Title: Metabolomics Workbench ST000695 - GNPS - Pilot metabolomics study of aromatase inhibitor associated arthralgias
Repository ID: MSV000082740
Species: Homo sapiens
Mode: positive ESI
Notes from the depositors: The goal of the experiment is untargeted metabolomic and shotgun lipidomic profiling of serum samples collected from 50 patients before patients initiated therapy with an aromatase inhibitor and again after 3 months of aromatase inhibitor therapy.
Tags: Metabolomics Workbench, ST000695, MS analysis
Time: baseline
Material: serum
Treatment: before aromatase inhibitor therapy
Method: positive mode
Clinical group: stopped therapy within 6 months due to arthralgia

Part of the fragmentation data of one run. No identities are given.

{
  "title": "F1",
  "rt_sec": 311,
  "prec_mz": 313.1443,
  "mzs": [59.063,65.041,91.055,119.088,119.093,121.028,149.023,205.088,296.196],
  "intensities": [12,8,72,7,5,7,100,31,4]
}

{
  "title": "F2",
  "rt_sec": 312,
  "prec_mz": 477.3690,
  "mzs": [59.062,147.029,159.089,187.111,193.037,195.034,213.163,215.140,223.050,243.174,250.195,271.204,279.113,305.033,326.305,335.176,335.206,361.095,386.223,417.046,417.160,417.226,435.182],
  "intensities": [24,2,8,5,6,5,2,8,4,6,3,23,28,9,5,68,5,50,5,3,100,5,5]
}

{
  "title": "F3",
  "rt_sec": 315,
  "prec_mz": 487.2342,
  "mzs": [147.020,147.113,165.026,228.999,232.980,305.034,331.096,361.097,417.160,427.005,427.028,445.023,456.775,487.237],
  "intensities": [13,2,4,6,3,5,3,12,100,5,4,3,4,37]
}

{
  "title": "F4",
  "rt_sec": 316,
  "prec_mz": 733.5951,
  "mzs": [184.073,675.542,733.592],
  "intensities": [22,100,17]
}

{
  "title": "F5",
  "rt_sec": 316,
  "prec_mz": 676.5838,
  "mzs": [184.074,185.076,658.534],
  "intensities": [100,18,3]
}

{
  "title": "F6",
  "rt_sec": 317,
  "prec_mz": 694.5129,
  "mzs": [184.071,252.239,264.265,448.785,458.414,474.464,492.476,492.503,579.533,602.974,624.389,624.422,636.503,654.389,654.417,664.977,665.010,675.533,694.515],
  "intensities": [3,1,1,3,3,6,7,3,10,1,1,1,1,1,3,10,1,1,100]
}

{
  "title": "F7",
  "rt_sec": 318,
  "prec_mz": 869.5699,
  "mzs": [184.073,675.540,869.565],
  "intensities": [17,100,19]
}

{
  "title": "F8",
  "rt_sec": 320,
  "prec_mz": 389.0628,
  "mzs": [116.968,134.978,195.036,371.055,389.065],
  "intensities": [24,3,100,19,7]
}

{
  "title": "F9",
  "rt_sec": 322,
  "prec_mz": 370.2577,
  "mzs": [55.057,56.052,71.086,81.074,86.098,111.114,118.917,136.928,162.946,176.135,180.958,184.075,195.037,222.015,222.025,227.135,239.142,240.028,240.042,262.253,264.267,325.337,335.273,353.216,353.256,353.339,361.250,370.258],
  "intensities": [1,1,1,2,2,1,3,4,19,1,3,1,1,3,2,1,3,2,1,10,1,2,1,2,2,8,24,100]
}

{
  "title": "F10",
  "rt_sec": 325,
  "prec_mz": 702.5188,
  "mzs": [125.001,184.074,185.077,684.551,700.308],
  "intensities": [2,100,20,4,2]
}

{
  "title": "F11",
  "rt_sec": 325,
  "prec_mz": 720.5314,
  "mzs": [184.073,185.070,280.264,337.191,415.178,461.789,500.482,518.487,518.521,538.416,621.344,650.419,654.405,680.438,690.997,720.536],
  "intensities": [5,1,1,1,1,1,8,7,1,1,23,1,2,2,4,100]
}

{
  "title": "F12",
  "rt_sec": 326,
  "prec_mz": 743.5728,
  "mzs": [184.074,684.452,685.249,685.269,725.539,743.566],
  "intensities": [28,2,3,10,2,100]
}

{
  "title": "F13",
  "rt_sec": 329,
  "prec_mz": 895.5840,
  "mzs": [184.073,701.558,895.585],
  "intensities": [15,100,18]
}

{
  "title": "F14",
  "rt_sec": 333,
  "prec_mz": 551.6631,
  "mzs": [59.062,89.058,133.087,165.089,195.039,239.140,337.255,338.269,352.279,366.287,374.211,400.199,413.322,469.325,469.372,534.319,551.666],
  "intensities": [25,2,5,4,6,3,2,2,9,2,2,5,20,12,4,4,100]
}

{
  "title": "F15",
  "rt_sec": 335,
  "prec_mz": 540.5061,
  "mzs": [59.063,111.117,133.083,177.117,191.115,195.037,327.199,370.261,480.251,522.462,523.409,523.473,540.503],
  "intensities": [20,1,3,3,3,6,24,3,7,2,12,2,100]
}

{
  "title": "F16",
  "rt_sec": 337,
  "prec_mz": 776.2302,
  "mzs": [86.097,125.001,149.047,184.074,185.077,186.078,207.035,221.078,223.065,225.047,266.998,268.979,281.052,284.999,297.083,299.061,341.020,355.072,359.028,371.102,389.113,415.040,429.090,445.124,503.109,513.356,519.133,593.452,652.457,717.439,725.177,741.193,773.038,773.748,774.129,776.233],
  "intensities": [1,1,2,31,6,1,1,1,7,1,4,2,14,1,8,5,11,37,5,41,5,3,19,27,15,2,6,3,1,2,1,13,1,1,1,100]
}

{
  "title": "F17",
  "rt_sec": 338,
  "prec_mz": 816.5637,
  "mzs": [184.070,195.037,219.174,220.180,233.189,600.501,633.404,711.542,743.464,757.408,757.441,758.566,758.645,795.831,799.521,799.550,816.557],
  "intensities": [22,17,30,12,15,2,3,6,4,18,10,100,4,3,4,12,73]
}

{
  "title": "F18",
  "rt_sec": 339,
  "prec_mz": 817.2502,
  "mzs": [59.062,59.070,116.974,179.106,184.071,184.083,195.039,219.174,220.176,235.170,346.176,470.216,470.243,526.288,536.345,582.340,632.339,688.378,709.016,734.516,744.444,758.572,759.584,800.513,800.552,817.256],
  "intensities": [9,2,2,14,1,2,3,23,1,1,1,4,1,1,3,3,1,5,2,1,7,9,5,10,9,100]
}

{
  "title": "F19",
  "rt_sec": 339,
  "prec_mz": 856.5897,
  "mzs": [59.063,184.073,573.320,577.529,578.523,579.526,671.453,711.465,711.540,712.534,713.516,769.502,798.544,798.576,798.614,839.549,856.582],
  "intensities": [4,10,1,11,14,39,1,7,3,3,3,2,13,13,5,13,100]
}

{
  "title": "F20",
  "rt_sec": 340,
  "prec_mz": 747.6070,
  "mzs": [184.074,689.556,747.599],
  "intensities": [40,100,66]
}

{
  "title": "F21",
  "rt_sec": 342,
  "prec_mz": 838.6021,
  "mzs": [184.073,578.499,578.524,778.491,780.550,838.606],
  "intensities": [14,3,5,3,100,27]
}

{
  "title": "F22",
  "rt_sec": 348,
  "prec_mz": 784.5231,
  "mzs": [184.074,185.077,186.078,219.175,601.462,621.492,693.435,725.466,728.444,766.521,766.556,782.034,782.086],
  "intensities": [56,8,4,100,2,3,3,4,3,3,3,6,6]
}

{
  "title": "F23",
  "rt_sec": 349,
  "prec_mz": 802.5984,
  "mzs": [203.143,219.175,220.178,619.469,729.466,743.464,785.530],
  "intensities": [2,100,58,2,4,2,28]
}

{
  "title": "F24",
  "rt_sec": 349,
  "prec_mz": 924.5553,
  "mzs": [184.074,730.538,924.569],
  "intensities": [11,100,32]
}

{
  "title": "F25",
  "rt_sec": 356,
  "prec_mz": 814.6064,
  "mzs": [184.073,756.553,814.603],
  "intensities": [12,100,17]
}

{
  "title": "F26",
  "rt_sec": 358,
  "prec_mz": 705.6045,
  "mzs": [125.000,184.074,185.077,186.078,687.568,703.318],
  "intensities": [2,100,34,15,4,3]
}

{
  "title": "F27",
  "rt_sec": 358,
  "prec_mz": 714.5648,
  "mzs": [184.073,502.493,542.490,573.489,666.483,666.520,703.574,704.584,714.564],
  "intensities": [36,5,20,53,42,4,100,4,28]
}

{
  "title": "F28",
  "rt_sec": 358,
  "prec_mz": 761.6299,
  "mzs": [184.074,703.575,761.621],
  "intensities": [26,100,17]
}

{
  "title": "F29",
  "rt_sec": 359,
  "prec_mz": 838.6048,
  "mzs": [184.074,780.555,838.606],
  "intensities": [11,100,17]
}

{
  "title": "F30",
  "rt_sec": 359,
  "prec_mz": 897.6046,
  "mzs": [184.074,703.575,897.602],
  "intensities": [18,100,17]
}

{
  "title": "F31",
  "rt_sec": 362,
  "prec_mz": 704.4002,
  "mzs": [125.000,184.073,185.076,686.565,702.319],
  "intensities": [3,100,27,6,3]
}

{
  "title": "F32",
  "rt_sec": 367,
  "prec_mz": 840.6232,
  "mzs": [184.073,782.569,840.617],
  "intensities": [13,100,18]
}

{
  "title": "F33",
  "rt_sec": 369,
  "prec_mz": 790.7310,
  "mzs": [184.073,369.352,404.389,607.466,649.517,731.461,732.554,756.547,757.557,780.562,781.555,782.560,782.581,783.576,790.739],
  "intensities": [22,100,33,4,15,5,14,4,4,5,4,4,2,3,2]
}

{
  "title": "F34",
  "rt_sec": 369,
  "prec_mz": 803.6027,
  "mzs": [184.073,185.077,219.175,220.176,620.475,744.467,744.555,745.560,782.570,783.574,786.546,803.604],
  "intensities": [32,3,4,3,12,10,10,100,23,20,2,43]
}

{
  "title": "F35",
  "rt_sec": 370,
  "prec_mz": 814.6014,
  "mzs": [184.073,756.553],
  "intensities": [14,100]
}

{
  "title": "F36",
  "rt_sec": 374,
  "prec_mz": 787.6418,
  "mzs": [184.074,185.077,668.492,711.580,727.568,727.616,728.446,729.589,732.549,733.554,770.560],
  "intensities": [52,3,2,3,7,2,2,100,5,6,3]
}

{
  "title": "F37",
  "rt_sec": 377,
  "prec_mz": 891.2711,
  "mzs": [184.073,551.332,794.551,832.591,833.583,891.266],
  "intensities": [24,3,4,100,78,29]
}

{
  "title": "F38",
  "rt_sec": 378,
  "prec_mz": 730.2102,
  "mzs": [125.000,184.073,185.076],
  "intensities": [3,100,5]
}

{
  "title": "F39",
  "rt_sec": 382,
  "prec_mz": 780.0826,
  "mzs": [184.073,185.076,758.567,759.572,760.575],
  "intensities": [53,6,69,100,43]
}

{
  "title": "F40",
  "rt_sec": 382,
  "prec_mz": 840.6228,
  "mzs": [184.073,782.569,840.622],
  "intensities": [10,100,18]
}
